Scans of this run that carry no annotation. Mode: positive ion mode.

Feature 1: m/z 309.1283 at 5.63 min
105.0683 6
107.0825 6
149.1255 6
176.0392 7
179.1069 6
183.1001 7
204.1047 9
213.0373 6
217.1262 8
217.1995 9
220.1060 8
241.0016 6
258.8658 8
265.1387 6
271.1487 8
274.8802 6
289.1819 7
293.2097 30
294.1727 6
307.1838 9
307.2641 9
309.1309 100

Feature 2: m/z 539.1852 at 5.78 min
107.0987 10
137.1038 10
155.1300 9
179.1120 9
196.9500 8
209.0359 11
231.1035 12
233.1242 9
245.0651 9
245.1363 12
258.1321 9
270.1326 8
278.0884 11
291.1129 10
347.1063 18
418.1753 10
433.0806 12
519.7842 9
537.2919 11
537.3237 26
537.3790 9
539.1873 100

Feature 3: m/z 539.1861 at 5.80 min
85.1018 9
209.1137 6
213.0370 6
243.1268 8
245.1151 6
268.1594 10
277.0931 6
291.2150 7
308.1125 7
310.0381 6
339.1432 6
343.2153 6
347.1149 7
401.7409 7
438.2058 8
473.2648 6
484.2892 7
492.7579 7
530.2016 7
537.2592 7
537.3188 12
539.1886 100

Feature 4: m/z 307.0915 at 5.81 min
93.0676 50
114.0590 62
159.1121 30
165.0896 79
177.1293 38
185.0696 38
189.1832 24
193.1232 27
207.0912 53
211.2039 33
231.0310 32
245.0433 24
247.1803 41
252.1394 48
253.0034 38
263.1995 38
286.1261 27
289.0508 23
289.1625 21
291.2055 100
291.2863 23

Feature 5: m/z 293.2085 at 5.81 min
95.0512 24
151.1080 22
179.1440 20
219.2114 30
231.8884 26
277.1727 16
277.2191 25
284.9147 16
293.2051 100

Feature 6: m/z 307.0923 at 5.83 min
115.1057 24
147.0654 25
163.0730 25
165.0934 21
175.1155 11
205.1044 21
207.1774 26
217.0674 36
227.0919 34
232.9269 11
239.1131 19
245.0685 21
263.7557 6
265.1418 28
285.1570 36
289.1696 23
291.2094 54
296.1536 14
299.1427 40
305.1765 19
307.0923 100

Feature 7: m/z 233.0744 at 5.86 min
150.9331 52
153.1086 71
179.1071 94
209.9520 81
210.1031 100

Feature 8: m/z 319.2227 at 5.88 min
196.1853 22
215.1031 24
231.0918 17
245.0686 19
247.0867 11
281.1359 22
283.1597 15
291.8886 21
301.2057 14
301.9254 19
302.2231 16
308.9069 20
317.2190 28
319.2219 100

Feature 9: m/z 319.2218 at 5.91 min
129.0527 16
147.1162 19
161.1283 20
177.0208 9
196.9140 15
233.0668 11
235.0136 6
252.1112 11
255.1719 10
301.1873 16
301.2167 20
302.2197 16
317.1552 11
319.2237 100

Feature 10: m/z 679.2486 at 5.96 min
100.0707 11
166.1365 13
170.8853 15
173.1394 11
179.1095 16
184.0742 17
227.1129 12
239.1716 11
257.1352 14
325.2174 14
334.6621 13
337.1057 100
338.1103 23
365.1334 65
366.1357 21
366.2006 15
373.2001 11
443.9530 16
505.3261 11
534.3464 12
677.3456 13
677.4086 19

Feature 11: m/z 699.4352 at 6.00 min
125.0974 50
171.1301 44
190.1212 47
209.1110 46
258.1260 53
315.2073 40
318.2127 40
329.1690 40
437.2853 50
437.3144 43
478.7527 47
483.2820 46
497.3221 41
513.3273 46
514.3235 50
573.3192 41
663.4344 50
693.3563 47
695.3976 41
697.3791 84
697.4308 100
697.7080 41

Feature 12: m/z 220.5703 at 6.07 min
105.0321 100
106.0359 13
115.0095 19
115.9619 7
144.9933 17
161.0118 22
162.9864 15
163.0766 16
164.9832 10
178.9983 20
191.0173 8
193.0180 15
197.0108 43
209.0661 50
210.0507 19
210.0709 18
211.0476 5
213.9536 14
215.0199 86
216.0226 19
218.0747 40

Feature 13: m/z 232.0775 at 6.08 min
105.0331 84
106.0351 13
147.9748 7
160.9907 21
163.0806 13
163.1313 11
179.0006 46
184.0037 14
193.0153 10
193.1093 15
197.0134 54
201.1025 8
209.0633 33
209.1425 11
209.2491 9
210.8134 6
214.1896 15
215.0228 100
216.0258 17
218.0688 11
220.0377 12
228.7603 12

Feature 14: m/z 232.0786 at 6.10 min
92.0427 9
96.9949 7
105.0329 100
105.0601 5
106.0381 10
106.9114 7
160.9893 12
161.9965 5
163.0679 9
165.9953 7
178.9987 19
191.0616 7
195.0294 11
196.1685 7
197.0112 49
203.1185 13
209.0634 10
215.0232 25
216.0283 9
218.0455 13
218.0711 24
220.0173 9

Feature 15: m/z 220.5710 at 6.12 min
81.0327 13
105.0334 100
106.0400 20
152.9875 10
160.9908 11
161.9916 13
163.0690 7
164.9039 13
164.9857 11
179.0001 10
196.9911 14
197.0121 40
201.1844 10
209.0635 13
211.0274 14
215.0221 36
216.0239 7
216.8765 7
217.0173 12
218.0688 31
218.1218 12
219.0699 9

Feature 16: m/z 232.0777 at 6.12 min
105.0321 100
160.9859 21
163.0579 21
163.0830 17
163.1033 22
179.0006 59
191.0614 9
193.0236 20
197.0112 80
197.0395 21
200.0617 27
209.0638 43
211.0592 19
212.0325 15
214.9393 17
215.0203 96
215.1671 23
216.0247 37
216.0502 14
217.0466 4
218.0752 33
227.0136 15

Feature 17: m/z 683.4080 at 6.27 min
177.1160 18
190.0936 17
245.1088 18
245.1400 16
272.1298 19
303.1375 17
315.1824 16
326.1623 23
335.2486 18
371.2292 19
377.2309 22
385.2761 18
420.2958 17
479.3147 18
520.2976 19
559.3007 20
567.3190 17
639.4034 18
680.4011 18
680.9422 21
681.4299 42
683.4095 100

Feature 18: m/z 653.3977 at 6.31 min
86.0986 12
153.0911 13
184.0727 15
185.0859 12
237.2290 16
243.0337 12
267.1982 14
285.1367 16
339.6643 17
361.2704 14
366.1469 12
371.2480 15
402.1602 12
421.3049 12
431.0938 16
454.2373 12
465.3029 14
471.3520 17
597.4769 14
651.4050 21
651.4803 12
653.4045 100

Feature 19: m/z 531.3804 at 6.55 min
98.9050 62
189.0907 70
209.1433 54
221.1418 68
241.1537 60
252.0802 54
258.1460 56
263.2295 62
297.2453 54
308.8062 48
348.9590 50
355.1731 58
360.0500 66
393.8581 48
414.1104 54
433.8494 48
453.2929 50
464.1479 56
496.7908 58
506.2411 64
507.2991 100
529.3662 56

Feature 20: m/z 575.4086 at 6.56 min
175.1081 11
177.1114 13
184.0801 10
205.1193 12
209.1618 16
237.1010 13
249.1137 10
249.2269 11
277.1207 14
283.0934 11
284.0928 12
303.1420 12
331.0479 12
337.1102 13
382.1100 17
395.3416 12
412.2321 12
429.1624 12
480.1627 17
572.3438 10
573.3806 15
575.4127 100

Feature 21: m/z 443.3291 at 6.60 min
117.9541 5
123.0784 10
133.0789 14
197.0872 11
243.2077 11
246.1765 9
257.2022 7
261.1392 14
277.0204 10
279.2124 7
285.1099 17
299.2598 11
302.7910 11
331.1013 7
380.8564 10
409.3651 7
425.3534 7
428.1015 9
434.7612 18
441.3161 9
441.3484 8
443.3343 100

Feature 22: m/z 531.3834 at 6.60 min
95.0105 14
157.0840 12
161.1308 11
204.1017 9
211.0623 10
227.2359 11
263.1674 11
278.1818 13
289.8913 11
334.8698 10
361.2441 13
384.7802 13
392.8419 14
406.2684 10
445.3008 10
447.2655 11
447.3287 11
481.7423 10
505.7961 10
529.3036 13
529.3475 10
531.3856 100

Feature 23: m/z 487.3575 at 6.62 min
172.1188 14
188.1192 14
189.1257 16
225.1243 14
238.1532 9
279.0992 11
283.1696 11
289.1627 10
297.1241 10
299.1116 11
333.0427 10
341.2003 10
374.2317 13
379.1908 11
390.1465 11
395.7324 14
429.9865 18
447.8679 14
451.3305 14
467.2751 9
471.7153 9
487.3608 100

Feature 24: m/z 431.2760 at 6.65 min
93.0677 60
133.0858 82
177.0871 40
189.1122 58
211.0769 33
221.0170 44
231.0434 60
282.8281 44
287.8066 47
300.8745 73
313.2483 51
323.1093 51
333.1920 51
349.2224 89
353.0362 31
366.2884 27
367.1808 31
397.1761 27
397.2833 40
404.2001 56
429.2398 64
429.3137 100

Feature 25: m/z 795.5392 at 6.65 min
124.1169 7
133.0881 11
154.0216 8
233.1855 7
237.1618 7
304.1130 6
326.2275 7
337.0565 6
355.2135 8
438.7152 6
445.3011 7
490.5023 7
539.0340 6
544.7779 6
548.7734 6
659.4451 7
659.7468 7
708.7694 6
712.7301 6
792.6050 6
793.4409 6
795.5452 100

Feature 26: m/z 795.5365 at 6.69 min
153.0990 10
159.1177 7
221.0856 6
247.1718 8
251.1263 5
263.1811 6
294.9904 6
301.0963 7
315.1341 6
337.8365 8
355.8377 5
455.2624 7
524.5966 5
524.9889 5
618.9310 5
667.8140 8
708.8665 5
718.7523 7
757.5375 5
758.4860 6
793.4630 10
795.5421 100

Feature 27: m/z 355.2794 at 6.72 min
90.9779 16
179.9743 11
187.9803 8
220.9342 9
244.2122 12
247.0869 19
262.2317 11
280.3220 3
297.1693 10
309.1663 8
313.2204 13
338.8506 10
349.3120 6
353.1263 8
353.1637 10
353.2648 18
355.2796 100

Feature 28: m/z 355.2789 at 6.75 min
131.0651 11
205.0164 11
207.0259 8
228.9718 9
288.9196 6
296.2844 9
308.9214 15
309.1140 10
320.9690 6
323.1491 5
331.3158 6
353.1564 9
355.2838 100

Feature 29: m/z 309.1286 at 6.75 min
97.0991 13
137.9660 12
139.0747 8
185.1352 11
193.0158 11
205.1961 9
219.8582 11
240.1432 12
255.8726 6
293.2461 13
307.2575 9
309.1320 100

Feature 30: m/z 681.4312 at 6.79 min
141.0920 14
147.1234 16
185.0725 12
209.1398 13
227.1308 13
227.1638 15
233.1884 19
265.2260 19
333.1228 12
350.2836 12
414.3767 17
450.7638 13
469.3266 12
477.3159 14
493.3335 15
519.8892 16
552.3430 16
597.0051 12
660.3297 14
669.1301 13
678.4691 15
681.4316 100

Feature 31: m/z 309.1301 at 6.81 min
115.1124 14
171.2086 9
181.0795 25
191.0729 18
194.1213 14
258.8694 23
267.1371 18
288.0807 12
293.2516 9
307.1563 15
309.1303 100

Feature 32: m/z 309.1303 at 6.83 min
80.9504 16
143.0766 13
163.0782 13
194.9043 12
202.8859 20
233.1186 13
251.1667 3
254.8189 14
256.8958 18
276.8814 9
286.8614 16
291.2596 8
293.1455 8
298.1620 14
307.1768 10
307.2292 9
309.1283 100

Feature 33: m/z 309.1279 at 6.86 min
87.9602 7
141.0140 13
148.8531 2
149.0986 10
187.1154 9
273.8607 9
284.2430 3
286.8846 7
292.2492 9
292.8147 7
297.8833 13
300.0803 3
307.2289 8
309.1309 100

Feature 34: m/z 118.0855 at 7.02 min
100.0767 14
118.0857 100

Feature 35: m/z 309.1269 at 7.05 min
94.0734 14
95.0825 12
167.0672 13
185.1514 10
224.1428 10
237.8833 8
263.2001 11
275.2769 11
277.8435 13
278.8735 17
292.8833 6
302.0954 11
309.1307 100

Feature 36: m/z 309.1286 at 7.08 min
159.0168 9
165.0933 13
193.0845 5
200.8626 11
247.8634 10
258.8752 9
262.2216 7
273.8705 8
283.1695 6
288.8918 7
301.1644 8
307.2359 8
309.1302 100

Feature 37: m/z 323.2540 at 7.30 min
111.0838 20
214.8544 10
230.1084 24
235.9605 14
261.8987 9
321.2318 12
323.2543 100

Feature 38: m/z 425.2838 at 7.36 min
100.1208 6
136.0709 2
164.0820 2
171.1018 5
203.1814 6
284.8114 3
310.2179 3
339.1516 2
352.7861 3
360.8816 3
368.7247 3
376.8918 3
378.8273 5
404.8616 2
405.3466 2
409.2855 3
410.2166 2
419.7216 5
423.1888 2
423.3033 2
423.3483 4
425.2883 100

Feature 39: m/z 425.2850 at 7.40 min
95.0882 6
113.0574 9
146.0818 8
149.0792 8
172.0249 10
195.1017 6
199.1504 6
237.1065 6
249.0628 6
251.0530 10
255.1464 6
269.1912 6
272.7842 10
285.1807 8
288.9157 8
300.8675 10
311.1300 8
404.7928 6
406.7062 8
407.2687 8
423.2287 8
425.2883 100

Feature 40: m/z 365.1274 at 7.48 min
136.1172 15
151.9624 15
184.8777 44
189.1124 100
209.9126 46
215.8868 44
226.9661 41
239.9672 88
252.8773 51
263.0902 78
266.1386 71
295.1233 51
296.8398 63
305.1873 59
326.0875 51
363.2117 51
363.2849 54

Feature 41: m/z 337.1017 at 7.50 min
135.1525 7
171.0341 14
289.1533 18
295.1783 15
308.2323 16
326.1346 33
337.1042 100

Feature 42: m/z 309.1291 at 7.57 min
173.1527 18
179.1844 16
306.7689 9
309.1308 100

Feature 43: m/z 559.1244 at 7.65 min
156.9890 73
261.1454 70
284.9080 47
302.2123 53
321.9500 73
376.0869 100
384.2448 97
387.8054 57
414.9766 87
439.7246 57
465.1077 47
499.3000 93
503.2862 67
527.3715 83
539.2182 40
540.3842 63
555.5720 63
557.3948 43
559.1162 100

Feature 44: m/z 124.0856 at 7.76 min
124.0875 100

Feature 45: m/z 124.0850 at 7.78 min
123.9661 16
124.0348 15
124.0876 100

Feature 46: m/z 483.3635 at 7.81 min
171.1016 21
304.2311 8
321.2398 17
346.8818 10
463.3921 14
468.3439 17
481.3188 18
481.3538 11
483.3640 100

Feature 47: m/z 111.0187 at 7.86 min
90.9911 42
97.0165 39
98.9602 68
100.0130 100
100.1046 16

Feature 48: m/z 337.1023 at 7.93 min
151.0971 17
200.0171 21
210.0944 9
291.2700 17
332.8070 12
335.1472 13
335.2566 15
337.1051 100

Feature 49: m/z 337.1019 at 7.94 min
159.1248 7
159.9700 11
199.1643 8
252.9877 10
269.7827 10
304.3697 12
312.2760 15
331.8916 7
335.1831 7
335.2524 7
335.2978 12
337.1017 100

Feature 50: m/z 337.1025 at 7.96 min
196.9505 12
301.1718 9
319.1837 13
335.1746 14
335.1960 13
337.1039 100

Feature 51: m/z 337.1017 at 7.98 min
169.9471 10
200.0060 11
222.9043 7
223.1273 9
236.8218 15
306.8528 10
319.1947 11
326.0878 9
326.7138 3
330.7723 6
333.7417 7
337.1055 100

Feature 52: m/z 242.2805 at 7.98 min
201.1257 13
242.2799 100

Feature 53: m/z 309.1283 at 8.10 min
175.1389 18
200.8538 18
241.2113 13
246.8608 17
296.9795 17
307.2493 19
309.1295 100

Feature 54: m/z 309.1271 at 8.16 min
167.0284 24
216.8738 17
236.8705 22
264.2088 17
270.2804 15
277.8730 10
309.1285 100

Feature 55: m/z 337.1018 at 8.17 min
275.9245 13
283.0424 17
315.7841 9
321.2790 4
337.1032 100

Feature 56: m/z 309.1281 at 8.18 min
87.0418 19
127.0785 17
162.9027 13
256.9054 13
286.8647 12
291.1950 9
309.1295 100

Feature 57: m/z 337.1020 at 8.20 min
135.9684 10
186.1307 13
274.0652 11
277.0670 13
319.1444 10
319.1693 12
337.1024 100

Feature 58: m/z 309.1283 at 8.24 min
144.0669 8
243.8511 8
265.2715 3
307.1383 12
309.1300 100

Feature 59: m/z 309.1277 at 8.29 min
193.1232 9
198.8804 19
242.8474 15
246.8892 15
254.8440 16
309.1294 100

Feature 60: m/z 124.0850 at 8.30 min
123.0884 13
123.9659 16
124.0451 14
124.0847 100

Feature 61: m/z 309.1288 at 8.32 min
111.0673 8
233.1215 10
291.1915 19
293.1863 10
309.1307 100

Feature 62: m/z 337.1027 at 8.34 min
200.8629 12
251.1384 14
335.1289 14
335.1813 13
335.2122 31
337.1047 100

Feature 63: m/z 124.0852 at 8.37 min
123.7509 6
123.9637 23
124.0214 20
124.0860 100

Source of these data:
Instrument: maXis
Method: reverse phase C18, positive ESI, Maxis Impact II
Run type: blank
Title: Lululemon clothes study
Keywords: clothes, beauty
